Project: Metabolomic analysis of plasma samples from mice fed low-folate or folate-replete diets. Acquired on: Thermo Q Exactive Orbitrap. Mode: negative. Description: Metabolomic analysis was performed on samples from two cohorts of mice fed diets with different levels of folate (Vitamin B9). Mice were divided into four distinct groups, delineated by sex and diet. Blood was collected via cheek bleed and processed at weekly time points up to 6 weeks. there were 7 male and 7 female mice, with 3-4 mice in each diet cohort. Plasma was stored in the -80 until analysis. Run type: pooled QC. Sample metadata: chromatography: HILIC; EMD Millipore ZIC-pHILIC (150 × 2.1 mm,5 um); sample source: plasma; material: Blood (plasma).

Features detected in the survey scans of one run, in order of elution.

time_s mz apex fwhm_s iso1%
560 481.165 3.3e4 7 -
560 373.104 3.3e4 9 -
560 168.016 3.0e4 18 -
560 203.021 2.4e4 6 -
560 145.098 2.3e4 8 -
560 508.005 2.2e4 12 -
560 141.056 2.0e4 47 -
560 97.041 1.7e4 14 -
561 304.071 1.1e5 17 -
561 309.110 4.9e4 13 -
561 281.151 3.1e4 160 -
561 329.088 2.7e4 9 -
561 336.100 2.6e4 15 -
561 218.011 2.1e4 20 -
561 150.002 2.0e4 48 -
561 151.077 1.8e4 14 -
562 124.002 1.2e5 12 -
562 273.008 9.7e4 19 -
562 299.098 6.7e4 11 -
562 229.072 4.5e4 80 -
562 460.110 3.7e4 9 -
562 225.035 3.2e4 8 -
562 199.062 2.9e4 104 -
562 259.013 2.2e4 19 -
562 139.015 1.9e4 27 -
562 127.015 1.8e4 12 -
563 314.041 1.1e5 12 -
563 482.093 5.1e4 9 -
563 308.033 4.7e4 9 -
563 354.034 3.8e4 11 -
563 503.147 3.2e4 8 -
563 206.011 3.1e4 15 -
563 123.970 2.8e4 8 -
563 153.093 2.7e4 189 -
563 195.047 1.6e4 9 -
564 487.179 5.5e4 11 -
564 439.056 4.9e4 9 -
564 188.105 3.1e4 13 -
564 173.082 2.3e4 21 -
564 138.056 1.9e4 6 -
566 249.022 1.1e5 12 -
566 401.947 9.2e4 14 26
566 113.036 8.4e4 21 -
566 286.979 7.7e4 11 -
566 419.958 6.0e4 13 -
566 172.993 3.9e4 68 -
566 229.972 3.6e4 14 -
566 479.924 2.9e4 13 -
566 181.062 2.7e4 118 -
566 285.939 2.5e4 11 -
566 371.067 2.2e4 9 -
566 105.019 2.1e4 51 -
566 239.112 2.1e4 28 -
566 210.078 1.9e4 14 -
567 313.052 9.2e4 15 -
567 418.002 6.1e4 8 -
567 319.955 5.3e4 14 -
567 382.049 4.9e4 13 -
567 357.940 4.5e4 17 -
567 305.012 4.2e4 19 -
567 337.092 3.0e4 15 -
567 247.983 2.9e4 15 -
567 139.077 2.4e4 23 -
567 125.061 1.9e4 27 -
567 154.051 1.9e4 9 -
567 141.067 1.8e4 19 -
568 124.004 1.1e5 14 -
568 299.970 7.6e4 15 -
568 298.972 7.0e4 15 26
568 310.997 6.2e4 11 -
568 377.087 4.2e4 9 -
568 363.092 3.7e4 12 -
568 376.969 3.7e4 12 -
568 301.059 2.5e4 20 -
568 168.949 2.3e4 14 -
568 212.076 1.9e4 18 -
569 269.965 8.5e4 14 -
569 125.005 8.4e4 15 -
569 123.971 5.3e4 9 -
569 405.919 5.0e4 14 -
569 170.834 2.7e4 14 -
569 219.809 2.0e4 13 -
569 267.073 2.0e4 9 -
570 278.043 1.3e5 13 -
570 435.918 4.7e4 18 -
570 153.028 4.4e4 12 -
570 483.896 4.1e4 15 -
570 137.987 3.6e4 80 -
570 353.044 3.1e4 12 -
570 341.937 3.0e4 11 -
570 531.905 2.8e4 18 -
570 287.963 2.4e4 11 -
570 505.878 2.2e4 14 -
570 90.028 2.0e4 11 -
570 210.114 2.0e4 15 -
570 488.106 1.9e4 7 -
570 427.901 1.8e4 7 -
570 226.109 1.7e4 16 -
571 335.937 3.4e4 17 -
571 268.902 3.0e4 83 -
571 243.019 2.8e4 6 -
571 172.143 2.6e4 64 -
571 154.960 2.0e4 29 -
571 126.056 1.9e4 23 -
571 131.072 1.8e4 13 -
571 297.244 1.7e4 10 -
571 120.046 1.6e4 13 -
573 199.955 2.8e4 179 -
573 218.807 2.5e4 14 -
573 419.014 2.3e4 19 -
574 114.902 4.1e4 117 -
574 366.887 2.8e4 64 -
574 241.978 2.8e4 17 -
574 214.811 2.5e4 15 -
574 285.135 2.0e4 30 -
574 240.144 1.9e4 6 -
574 278.929 1.8e4 19 -
574 377.143 1.6e4 23 -
574 121.066 1.6e4 13 -
575 168.051 9.4e4 183 -
575 145.051 4.9e4 31 -
575 219.940 2.3e4 24 -
575 292.768 2.3e4 31 -
576 172.950 3.1e4 13 -
576 202.120 2.2e4 8 -
576 296.764 1.9e4 18 -
576 251.166 1.9e4 18 -
576 180.067 1.6e4 17 -
577 170.046 2.6e4 25 -
577 260.929 2.3e4 38 -
577 281.903 1.6e4 18 -
577 222.805 1.5e4 12 -
579 294.766 3.1e4 111 -
579 144.067 2.3e4 17 -
579 256.915 1.8e4 12 -
580 114.020 1.2e5 14 -
580 206.047 1.2e5 170 -
580 225.100 4.5e4 11 -
582 186.005 1.3e5 12 -
582 324.095 7.5e4 12 -
582 310.878 2.5e4 23 -
582 196.937 1.5e4 22 -
582 239.066 1.5e4 8 -
583 217.084 8.2e4 10 -
583 896.909 3.4e4 23 95
583 418.848 2.1e4 20 -
583 327.986 1.9e4 19 -
583 204.052 1.8e4 6 -
583 498.833 1.8e4 16 -
583 236.174 1.7e4 8 -
583 154.051 1.6e4 7 -
583 355.099 1.5e4 17 -
585 251.032 4.4e4 13 -
585 272.087 3.3e4 11 -
585 271.975 3.1e4 10 -
585 293.080 1.9e4 11 -
585 99.020 1.5e4 11 -
585 220.888 1.4e4 12 -
586 166.018 8.7e4 13 -
586 337.968 7.0e4 14 -
586 231.982 5.1e4 12 -
586 279.998 3.2e4 13 -
586 145.992 2.0e4 8 -
586 167.054 1.7e4 13 -
586 138.056 1.6e4 12 -
586 288.106 1.6e4 8 -
586 168.949 1.5e4 7 -
587 235.067 8.9e4 8 -
587 74.025 7.5e4 13 -
587 284.099 7.4e4 12 -
587 144.028 7.1e4 13 -
587 279.000 4.6e4 8 -
587 340.068 4.3e4 16 -
587 315.124 3.6e4 12 -
587 265.084 3.1e4 12 -
587 201.050 2.9e4 8 -
587 182.013 2.9e4 10 -
587 149.098 1.7e4 30 -
587 321.896 1.4e4 17 -
588 282.008 9.1e4 11 -
588 166.010 3.2e4 11 -
588 250.037 2.7e4 61 -
588 285.987 2.6e4 10 -
588 197.082 2.0e4 28 -
588 299.983 1.8e4 8 -
588 238.901 1.7e4 10 -
588 341.975 1.6e4 7 -
588 144.016 1.6e4 8 -
589 313.932 9.2e4 75 -
589 359.986 3.7e4 10 -
589 172.951 3.2e4 25 -
589 184.008 1.8e4 10 -
589 211.134 1.5e4 12 -
591 205.072 4.2e4 41 -
591 185.046 3.0e4 115 -
591 328.059 2.4e4 19 -
591 382.101 2.2e4 10 -
591 244.120 1.9e4 40 -
591 80.012 1.7e4 8 -
591 201.041 1.5e4 6 -
592 301.114 6.8e4 10 -
592 136.041 2.1e4 52 -
592 219.088 2.0e4 29 -
592 216.088 1.9e4 12 -
592 139.052 1.8e4 36 -
592 107.050 1.8e4 17 -
592 897.910 1.6e4 13 -
592 226.109 1.6e4 11 -
593 102.056 8.2e4 17 -
593 88.004 2.9e4 30 -
593 139.040 1.8e4 16 -
593 140.036 1.7e4 22 -
593 140.987 1.6e4 11 -
594 306.077 1.3e5 56 -
594 371.167 9.4e4 10 -
594 208.021 5.1e4 12 -
594 320.012 4.2e4 8 -
594 214.035 3.9e4 10 -
594 235.954 3.7e4 86 -
594 273.993 2.6e4 8 -
594 370.036 2.5e4 12 -
594 343.125 2.4e4 7 -
594 117.056 2.3e4 168 -
594 221.082 2.2e4 268 -
594 280.006 1.9e4 8 -
594 164.984 1.9e4 12 -
594 296.764 1.7e4 6 -
594 202.073 1.6e4 8 -
595 397.990 9.9e4 11 22
595 247.094 7.9e4 11 -
595 302.035 7.6e4 12 -
595 151.057 7.0e4 11 -
595 404.003 6.7e4 11 -
595 147.043 4.9e4 8 -
595 408.022 4.5e4 11 -
595 212.045 3.4e4 12 -
595 318.009 2.8e4 12 -
595 349.185 2.8e4 7 -
595 391.909 2.3e4 84 -
595 282.252 2.2e4 48 -
595 326.026 2.1e4 5 -
595 268.071 1.9e4 23 -
595 240.144 1.7e4 17 -
595 184.098 1.7e4 11 -
595 203.093 1.7e4 26 -
597 130.051 6.9e4 12 -
597 385.177 5.3e4 10 36
597 252.037 3.0e4 8 -
597 132.080 2.2e4 7 -
597 172.143 2.0e4 26 -
597 156.031 1.9e4 28 -
597 455.999 1.8e4 7 -
598 426.032 8.8e4 12 21
598 363.133 3.7e4 10 -
598 157.062 2.6e4 12 -
598 234.929 2.4e4 38 -
598 207.103 1.9e4 14 -
598 309.081 1.7e4 20 -
598 125.061 1.5e4 7 -
599 300.050 3.1e4 11 -
599 267.073 2.9e4 20 -
599 342.028 2.8e4 11 -
599 254.061 2.8e4 12 -
599 175.086 2.4e4 10 -
599 385.115 2.1e4 10 -
599 230.047 2.1e4 8 -
600 274.881 3.8e4 47 -
600 283.105 3.7e4 10 -
600 253.218 2.0e4 60 -
600 141.056 1.9e4 23 -
600 94.956 1.9e4 74 -
600 200.174 1.7e4 10 -
600 296.018 1.6e4 6 -
601 307.081 2.3e4 38 -
601 155.035 1.9e4 12 -
601 168.949 1.7e4 14 -
601 437.858 1.6e4 32 -
601 294.135 1.5e4 16 -
603 125.900 1.3e5 30 -
603 136.038 6.0e4 11 -
603 260.918 3.6e4 180 -
603 235.841 2.0e4 35 -
603 305.995 1.8e4 28 -
603 381.204 1.6e4 10 -
603 148.034 1.6e4 14 -
603 201.041 1.5e4 11 -
604 92.048 5.2e4 12 -
604 182.044 4.4e4 10 -
604 154.013 4.2e4 10 -
604 290.030 3.7e4 91 -
604 440.873 2.9e4 157 -
604 235.922 2.7e4 64 -
604 292.768 2.3e4 6 -
604 264.987 2.1e4 7 -
604 168.059 1.9e4 12 -
604 416.872 1.8e4 26 -
604 138.988 1.7e4 26 -
604 219.187 1.6e4 37 -
604 127.015 1.6e4 18 -
605 159.023 9.2e4 11 -
605 196.867 8.0e4 245 -
605 207.831 7.5e4 158 -
605 142.051 5.2e4 24 -
605 199.016 3.6e4 10 -
605 466.961 2.6e4 7 -
605 383.974 2.1e4 7 -
605 139.045 1.7e4 5 -
605 93.001 1.6e4 22 -
605 376.879 1.4e4 11 -
606 388.984 5.3e4 10 -
606 119.017 3.0e4 11 -
606 412.075 2.9e4 80 -
606 484.880 2.0e4 31 -
606 140.011 1.9e4 48 -
606 141.067 1.9e4 59 -
606 203.870 1.5e4 8 -
607 275.936 3.7e4 169 -
607 269.104 2.3e4 60 -
607 151.077 1.9e4 23 -
607 248.984 1.7e4 7 -
607 131.072 1.6e4 8 -
609 172.951 4.0e4 31 -
609 192.989 3.1e4 8 -
609 175.955 2.9e4 86 -
609 468.144 2.8e4 64 -
609 277.932 2.6e4 181 -
609 327.986 2.2e4 14 -
609 296.764 1.9e4 48 -
609 356.905 1.7e4 10 -
610 94.978 4.0e4 37 -
610 195.940 2.6e4 86 -
610 172.001 2.5e4 154 -
610 141.003 2.3e4 66 -
610 436.829 2.3e4 55 -
611 229.012 7.9e4 12 -
611 218.919 3.7e4 12 -
611 326.962 2.7e4 8 -
611 332.918 2.5e4 10 -
611 250.907 2.2e4 60 -
611 419.012 2.0e4 25 -
611 220.927 1.8e4 7 -
611 140.942 1.7e4 6 -
611 153.067 1.6e4 20 -
611 297.244 1.5e4 10 -
611 116.080 1.4e4 11 -
612 80.975 1.2e5 10 -
612 467.142 8.4e4 67 -
612 173.009 7.7e4 11 -
612 314.907 6.7e4 11 -
612 164.057 5.0e4 18 -
612 238.927 2.8e4 11 -
612 297.896 2.6e4 5 -
612 268.087 2.6e4 7 -
612 410.896 1.9e4 7 -
612 150.002 1.8e4 71 -
612 366.036 1.7e4 59 -
612 142.950 1.7e4 6 -
612 185.869 1.7e4 11 -
613 411.091 7.1e4 66 -
613 172.951 4.4e4 19 -
613 374.875 4.1e4 10 -
613 237.929 4.1e4 10 -
613 392.885 3.6e4 8 -
613 78.967 2.8e4 167 -
613 196.904 2.5e4 94 -
613 298.894 2.5e4 7 -
613 164.036 2.4e4 72 -
613 208.922 1.7e4 8 -
615 430.837 4.2e4 38 -
615 144.046 1.8e4 31 -
615 220.808 1.5e4 20 -
616 172.966 3.8e4 22 -
616 78.959 3.5e4 17 -
616 360.878 2.3e4 76 -
616 395.870 2.1e4 25 -
616 140.036 1.5e4 32 -
617 74.994 4.4e4 504 -
617 297.918 4.2e4 167 -
617 310.879 3.0e4 138 -
617 74.025 2.0e4 42 -
617 125.025 1.8e4 74 -
617 194.083 1.5e4 22 -
618 294.889 1.1e5 85 -
618 311.902 9.6e4 67 -
618 296.087 7.9e4 11 -
618 210.029 3.3e4 10 -
618 222.927 3.0e4 64 -
618 232.011 3.0e4 8 -
618 545.119 2.4e4 43 -
618 318.069 2.4e4 7 -
618 227.129 2.2e4 65 -
618 149.010 2.0e4 72 -
618 251.166 1.6e4 29 -
618 295.889 1.6e4 22 -
619 364.890 6.0e4 43 -
619 185.057 3.7e4 11 -
619 219.088 1.8e4 19 -
619 207.103 1.8e4 8 -
619 190.019 1.8e4 11 -
619 412.092 1.7e4 12 -
